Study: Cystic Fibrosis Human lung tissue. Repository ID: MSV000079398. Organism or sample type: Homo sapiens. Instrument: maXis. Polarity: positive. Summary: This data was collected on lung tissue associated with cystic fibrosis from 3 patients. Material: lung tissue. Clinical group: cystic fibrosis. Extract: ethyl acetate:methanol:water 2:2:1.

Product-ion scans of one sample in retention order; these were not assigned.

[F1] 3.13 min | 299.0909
98.0934; I=44 / 114.0883; I=46 / 116.0704; I=99 / 158.1185; I=195 / 159.1178; I=42 / 238.1776; I=55 / 268.1933; I=51 / 296.2129; I=157 /
296.7159; I=999 / 297.2168; I=387 / 299.0878; I=69

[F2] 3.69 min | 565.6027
102.0542; I=31 / 129.1022; I=260 / 147.1121; I=47 / 209.0914; I=46 / 213.0860; I=91 / 215.1366; I=51 / 226.1188; I=109 / 240.1336; I=92 /
244.1277; I=89 / 262.1405; I=90 / 344.1289; I=37 / 409.2059; I=61 / 415.1658; I=30 / 565.6047; I=999

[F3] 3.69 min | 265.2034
140.1087; I=17 / 173.1308; I=17 / 185.1323; I=17 / 198.1553; I=126 / 205.1626; I=21 / 206.1704; I=45 / 207.1604; I=70 / 213.1627; I=17 /
214.1680; I=32 / 235.1729; I=119 / 244.1800; I=461 / 245.1820; I=33 / 256.1962; I=31 / 265.2028; I=999

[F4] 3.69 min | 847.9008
129.1013; I=253 / 226.1163; I=112 / 244.1294; I=204 / 337.1508; I=45 / 355.1535; I=102 / 409.2059; I=49 / 585.2462; I=45 / 661.8163; I=50 /
703.3615; I=47 / 726.8776; I=46 / 774.8551; I=69 / 838.9109; I=51 / 845.4239; I=42 / 847.9008; I=999

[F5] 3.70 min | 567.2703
102.0535; I=36 / 129.1024; I=221 / 147.1125; I=33 / 197.1290; I=33 / 213.0859; I=60 / 215.1367; I=32 / 226.1192; I=61 / 240.1339; I=88 /
244.1289; I=48 / 262.1398; I=59 / 344.1269; I=50 / 409.2084; I=51 / 565.6027; I=999 / 567.2654; I=40

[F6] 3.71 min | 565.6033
104.0517; I=46 / 129.1028; I=373 / 147.1138; I=46 / 201.0852; I=48 / 213.0853; I=113 / 215.1398; I=62 / 226.1182; I=124 / 240.1341; I=91 /
244.1304; I=63 / 262.1400; I=67 / 344.1272; I=90 / 355.1583; I=42 / 409.2083; I=83 / 565.6052; I=999

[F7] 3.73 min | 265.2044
100.0769; I=14 / 110.0957; I=15 / 198.1556; I=163 / 206.1707; I=50 / 207.1614; I=45 / 214.1687; I=23 / 235.1736; I=117 / 244.1799; I=442 /
245.1810; I=21 / 256.1982; I=24 / 265.2038; I=999

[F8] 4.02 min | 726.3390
129.1017; I=428 / 201.0813; I=58 / 213.0871; I=89 / 226.1177; I=101 / 240.1346; I=142 / 244.1303; I=138 / 294.1833; I=114 / 344.1270; I=75 /
373.1714; I=64 / 544.2048; I=180 / 545.2100; I=59 / 657.2948; I=65 / 665.3381; I=55 / 726.3376; I=999

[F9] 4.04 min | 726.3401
129.1019; I=530 / 130.1073; I=64 / 209.0915; I=77 / 213.0860; I=71 / 215.1414; I=52 / 226.1194; I=148 / 240.1342; I=168 / 244.1280; I=162 /
294.1804; I=117 / 295.1856; I=56 / 344.1287; I=56 / 415.1622; I=62 / 544.2065; I=231 / 726.3389; I=999

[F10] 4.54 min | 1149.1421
152.0614; I=52 / 165.0658; I=65 / 167.0856; I=999 / 168.0883; I=119 / 228.1370; I=120

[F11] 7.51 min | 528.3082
98.9835; I=61 / 119.0885; I=54 / 155.0116; I=54 / 161.1315; I=49 / 195.0099; I=68 / 229.0460; I=56 / 247.0570; I=85 / 337.2735; I=999 /
338.2773; I=177 / 387.2874; I=205 / 388.2885; I=64 / 473.2683; I=71 / 474.2652; I=50 / 492.2824; I=51

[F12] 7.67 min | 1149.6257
104.1060; I=195 / 459.2477; I=322 / 460.2525; I=119 / 518.3206; I=999 / 519.3242; I=321 / 520.3298; I=51 / 1013.6420; I=110 / 1014.6682; I=44 /
1149.6403; I=293

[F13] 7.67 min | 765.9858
104.1078; I=176 / 146.9843; I=59 / 184.0738; I=117 / 459.2469; I=435 / 460.2516; I=77 / 461.2468; I=55 / 518.3190; I=999 / 519.3242; I=251 /
520.3214; I=64 / 763.4741; I=70

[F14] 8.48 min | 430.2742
427.3637; I=40 / 430.2754; I=999

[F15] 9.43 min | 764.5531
125.0023; I=72 / 146.9832; I=43 / 184.0738; I=999 / 186.0739; I=48 / 577.5210; I=42 / 760.5787; I=48 / 761.5801; I=70 / 762.4958; I=41 /
762.5931; I=38

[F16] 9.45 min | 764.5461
124.9998; I=68 / 184.0731; I=999 / 185.0755; I=120 / 577.5110; I=70 / 603.5254; I=41 / 627.5416; I=58 / 760.5712; I=96 / 761.5877; I=66 /
762.5072; I=48

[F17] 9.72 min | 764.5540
124.9980; I=52 / 146.9823; I=44 / 184.0733; I=999 / 185.0766; I=45 / 452.0953; I=46 / 760.5687; I=43

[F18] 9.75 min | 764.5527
125.0009; I=52 / 146.9815; I=67 / 184.0728; I=999 / 185.0756; I=117 / 760.5707; I=31 / 761.5786; I=44 / 762.5007; I=39 / 764.5558; I=75

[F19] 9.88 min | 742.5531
124.9997; I=51 / 146.9819; I=139 / 184.0734; I=999 / 185.0736; I=70 / 537.4879; I=39 / 559.4698; I=37 / 603.5389; I=83 / 740.5565; I=36 /
742.5551; I=357

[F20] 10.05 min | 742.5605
124.9979; I=33 / 146.9815; I=86 / 184.0736; I=999 / 185.0762; I=74 / 537.4860; I=47 / 603.5325; I=193 / 604.5419; I=82 / 740.5347; I=68 /
742.5650; I=296

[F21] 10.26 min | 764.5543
146.9835; I=54 / 184.0733; I=999 / 185.0768; I=32 / 760.5836; I=50 / 761.5757; I=35 / 764.5613; I=90

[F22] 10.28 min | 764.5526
124.9995; I=53 / 146.9814; I=51 / 184.0736; I=999 / 185.0778; I=36 / 627.5247; I=34 / 760.5807; I=32 / 761.5963; I=45 / 764.5571; I=142

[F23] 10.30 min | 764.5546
146.9811; I=119 / 184.0733; I=999 / 185.0752; I=57 / 279.2656; I=56 / 563.5043; I=31 / 760.5837; I=61 / 764.5539; I=241

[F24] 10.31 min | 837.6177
124.9994; I=42 / 146.9814; I=91 / 184.0735; I=999 / 185.0760; I=43 / 651.5292; I=33 / 768.5458; I=63 / 833.5982; I=97 / 834.5921; I=190 /
835.5961; I=97 / 837.6182; I=129

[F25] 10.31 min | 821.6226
125.0010; I=50 / 146.9830; I=146 / 184.0732; I=999 / 185.0754; I=55 / 635.5253; I=30 / 636.5427; I=35 / 639.5157; I=42 / 759.5110; I=51 /
816.5919; I=30 / 817.5912; I=205 / 818.5958; I=251 / 819.6063; I=207 / 821.6213; I=145

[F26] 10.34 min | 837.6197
104.1070; I=32 / 125.0000; I=31 / 146.9812; I=122 / 184.0733; I=999 / 185.0770; I=64 / 651.5202; I=46 / 653.5375; I=47 / 653.6011; I=32 /
833.5844; I=118 / 834.5971; I=150 / 835.5964; I=92 / 837.6189; I=207

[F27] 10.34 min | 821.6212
125.0011; I=34 / 146.9823; I=180 / 184.0734; I=999 / 185.0766; I=79 / 635.5242; I=72 / 758.5194; I=51 / 759.5284; I=73 / 760.5299; I=41 /
806.5913; I=31 / 816.5907; I=47 / 817.5945; I=194 / 818.5981; I=350 / 819.5974; I=190 / 821.6192; I=153

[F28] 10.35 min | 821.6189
146.9805; I=241 / 184.0728; I=999 / 185.0743; I=90 / 635.5256; I=48 / 636.5077; I=45 / 649.4890; I=41 / 759.5213; I=54 / 760.5062; I=42 /
806.5654; I=44 / 817.5822; I=156 / 818.5918; I=414 / 819.6025; I=160 / 821.6230; I=203

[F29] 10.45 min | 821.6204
146.9809; I=116 / 184.0731; I=999 / 185.0782; I=92 / 186.0738; I=69 / 637.5533; I=34 / 758.5237; I=52 / 759.5169; I=70 / 807.5620; I=40 /
816.5844; I=37 / 817.5874; I=212 / 818.5956; I=209 / 819.5972; I=135 / 821.6194; I=147

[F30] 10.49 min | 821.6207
124.9999; I=42 / 146.9830; I=79 / 184.0737; I=999 / 185.0752; I=111 / 635.5222; I=45 / 759.5172; I=47 / 817.5841; I=141 / 818.5952; I=168 /
819.6000; I=125 / 821.6175; I=168

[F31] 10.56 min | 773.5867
146.9818; I=32 / 184.0736; I=999 / 185.0757; I=118 / 186.0765; I=33 / 769.5922; I=62 / 770.5891; I=72 / 771.5865; I=38 / 773.5902; I=124

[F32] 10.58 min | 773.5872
125.0008; I=55 / 184.0739; I=999 / 185.0768; I=74 / 769.5858; I=64 / 770.5916; I=63 / 771.6009; I=44 / 773.5901; I=153

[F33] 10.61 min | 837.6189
146.9816; I=97 / 184.0730; I=999 / 185.0777; I=121 / 585.4874; I=40 / 651.5255; I=36 / 652.5723; I=31 / 653.5517; I=31 / 833.5858; I=80 /
834.5952; I=142 / 835.6040; I=71 / 835.6576; I=86 / 837.6252; I=221

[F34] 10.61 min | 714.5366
125.0001; I=42 / 146.9842; I=38 / 184.0732; I=999 / 577.5246; I=82 / 714.5331; I=152

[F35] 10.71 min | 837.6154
124.9983; I=67 / 146.9819; I=100 / 184.0726; I=999 / 185.0763; I=85 / 652.5790; I=32 / 653.4835; I=41 / 653.5454; I=41 / 654.6080; I=34 /
833.5766; I=74 / 834.5962; I=200 / 835.5886; I=91 / 837.6161; I=153

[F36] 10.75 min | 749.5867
184.0733; I=999 / 185.0766; I=68 / 186.0775; I=32 / 745.5933; I=65 / 746.5722; I=231 / 747.5742; I=147 / 749.5764; I=34

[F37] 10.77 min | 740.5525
125.0008; I=118 / 146.9816; I=39 / 184.0731; I=999 / 185.0758; I=34 / 603.5343; I=54 / 740.5509; I=94

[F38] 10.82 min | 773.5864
124.9996; I=56 / 184.0737; I=999 / 185.0754; I=90 / 769.5904; I=53 / 770.6010; I=110 / 771.6040; I=81 / 773.5840; I=90

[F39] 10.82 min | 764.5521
124.9992; I=30 / 146.9811; I=122 / 184.0727; I=999 / 185.0751; I=59 / 561.5164; I=64 / 583.5001; I=39 / 707.5000; I=79 / 708.5035; I=32 /
760.5796; I=58 / 761.5742; I=51 / 764.5548; I=74

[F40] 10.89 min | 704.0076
133.0850; I=76 / 184.0733; I=999 / 185.0766; I=129 / 695.0024; I=52 / 696.0053; I=53

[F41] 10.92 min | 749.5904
124.9986; I=36 / 184.0734; I=999 / 185.0754; I=111 / 186.0792; I=33 / 361.2709; I=42 / 392.2884; I=36 / 745.5884; I=126 / 746.5916; I=256 /
747.5871; I=148

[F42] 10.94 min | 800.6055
146.9790; I=53 / 184.0731; I=999 / 185.0751; I=151 / 186.0790; I=50 / 187.0815; I=41 / 613.5074; I=36 / 649.5125; I=42 / 766.5776; I=68 /
768.5784; I=53 / 773.4874; I=34 / 796.6174; I=106 / 797.6253; I=123 / 798.6087; I=147 / 800.6162; I=67

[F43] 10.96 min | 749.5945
124.9991; I=45 / 184.0739; I=999 / 185.0779; I=128 / 361.2759; I=60 / 392.2949; I=55 / 745.5914; I=92 / 746.5910; I=179 / 747.5980; I=172 /
749.5928; I=53

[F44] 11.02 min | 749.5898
124.9995; I=56 / 184.0729; I=999 / 185.0758; I=130 / 361.2736; I=53 / 392.2905; I=59 / 745.5894; I=67 / 746.5986; I=180 / 747.6034; I=124

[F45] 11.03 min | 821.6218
146.9799; I=127 / 184.0732; I=999 / 185.0777; I=85 / 551.5095; I=43 / 627.5292; I=50 / 649.5209; I=63 / 650.5179; I=35 / 756.5601; I=52 /
810.5931; I=170 / 811.5994; I=75 / 817.5806; I=53 / 818.5989; I=83 / 819.6128; I=93 / 821.6208; I=186

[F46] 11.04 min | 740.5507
124.9986; I=42 / 146.9835; I=36 / 184.0731; I=999 / 185.0778; I=63 / 186.0782; I=49 / 603.5330; I=66 / 736.5715; I=130 / 737.5791; I=54 /
738.5773; I=49 / 740.5530; I=62

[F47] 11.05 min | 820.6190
146.9816; I=124 / 184.0735; I=999 / 185.0746; I=90 / 627.5336; I=35 / 649.5153; I=46 / 650.5281; I=39 / 756.5491; I=70 / 810.6028; I=202 /
811.5955; I=82 / 816.5996; I=41 / 816.7055; I=34 / 817.5848; I=92 / 818.6056; I=146 / 820.6220; I=169

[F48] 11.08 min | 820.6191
125.0001; I=48 / 146.9812; I=120 / 184.0737; I=999 / 185.0762; I=113 / 573.4786; I=43 / 649.5126; I=49 / 650.5241; I=59 / 756.5344; I=71 /
760.5901; I=42 / 810.6030; I=198 / 811.6037; I=71 / 817.5839; I=63 / 818.6030; I=115 / 820.6157; I=284

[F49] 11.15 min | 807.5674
184.0744; I=999 / 185.0762; I=38

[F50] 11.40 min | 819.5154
146.9815; I=76 / 184.0727; I=999 / 185.0777; I=116 / 337.2720; I=125 / 339.2829; I=56 / 361.2733; I=82 / 385.2694; I=133 / 631.5508; I=60 /
760.5846; I=202 / 761.5995; I=74 / 762.5951; I=72 / 783.5589; I=62 / 816.5765; I=111 / 817.5993; I=60

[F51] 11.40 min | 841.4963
184.0740; I=999 / 185.0759; I=191 / 337.2724; I=438 / 338.2766; I=494 / 339.2805; I=139 / 361.2705; I=163 / 385.2715; I=259 / 386.2752; I=257 /
505.2339; I=160 / 506.2343; I=158 / 837.6136; I=177 / 838.6230; I=250 / 839.6326; I=198 / 841.4969; I=516

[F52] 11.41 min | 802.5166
125.0008; I=55 / 146.9785; I=92 / 184.0727; I=999 / 185.0754; I=88 / 337.2712; I=177 / 361.2766; I=87 / 386.2814; I=72 / 761.5966; I=55 /
782.5684; I=84 / 784.5577; I=56 / 798.6074; I=122 / 799.5950; I=142 / 800.5730; I=129 / 800.6312; I=175

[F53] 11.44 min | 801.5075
146.9834; I=121 / 184.0728; I=999 / 185.0750; I=111 / 337.2760; I=76 / 361.2688; I=153 / 362.2775; I=99 / 756.5590; I=47 / 761.5759; I=54 /
782.5690; I=49 / 783.5830; I=119 / 797.6243; I=170 / 798.5343; I=68 / 798.6124; I=60 / 799.6142; I=70

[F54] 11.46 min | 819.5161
146.9828; I=145 / 175.1464; I=85 / 184.0732; I=999 / 185.0751; I=93 / 337.2738; I=357 / 338.2777; I=85 / 339.2892; I=102 / 361.2757; I=180 /
383.2486; I=160 / 457.2284; I=150 / 481.2323; I=330 / 760.5817; I=172 / 761.5881; I=138 / 817.4991; I=678

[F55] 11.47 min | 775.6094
125.0007; I=42 / 146.9834; I=49 / 184.0742; I=999 / 185.0763; I=71 / 186.0763; I=33 / 337.2740; I=60 / 371.3147; I=36 / 760.5810; I=47 /
761.5933; I=40 / 771.6163; I=56 / 772.6164; I=147 / 773.6249; I=117

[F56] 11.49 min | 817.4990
184.0735; I=999 / 185.0761; I=192 / 337.2729; I=619 / 338.2781; I=286 / 339.2788; I=130 / 361.2726; I=290 / 362.2764; I=357 / 457.2312; I=150 /
481.2324; I=364 / 482.2398; I=123 / 760.5859; I=126 / 813.6866; I=147 / 814.6819; I=113 / 817.4987; I=518

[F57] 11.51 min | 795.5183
146.9822; I=45 / 149.0233; I=38 / 184.0739; I=999 / 185.0768; I=94 / 337.2734; I=116 / 359.2583; I=57 / 361.2737; I=71 / 362.2755; I=46 /
761.6035; I=32 / 793.4999; I=67

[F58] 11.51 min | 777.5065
146.9815; I=252 / 184.0737; I=999 / 185.0739; I=158 / 337.2723; I=156 / 338.2790; I=69 / 339.2944; I=88 / 361.2776; I=103 / 362.2766; I=70 /
599.5027; I=85 / 773.6263; I=159 / 774.5637; I=90 / 774.6129; I=253 / 775.5206; I=81 / 775.6066; I=174

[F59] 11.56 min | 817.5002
184.0732; I=999 / 185.0789; I=114 / 337.2737; I=312 / 339.2833; I=115 / 363.2876; I=154 / 457.2413; I=105 / 461.2073; I=105 / 479.2209; I=94 /
760.5904; I=160 / 813.6097; I=151 / 813.6929; I=127 / 814.6846; I=100 / 815.4863; I=223 / 817.4989; I=330

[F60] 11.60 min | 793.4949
146.9807; I=92 / 184.0734; I=999 / 335.2576; I=65 / 336.2595; I=104 / 337.2720; I=180 / 338.2769; I=153 / 339.2841; I=171 / 340.2894; I=106 /
455.2054; I=67 / 457.2345; I=83 / 459.2498; I=71 / 605.5460; I=68 / 734.5772; I=69 / 793.4968; I=333
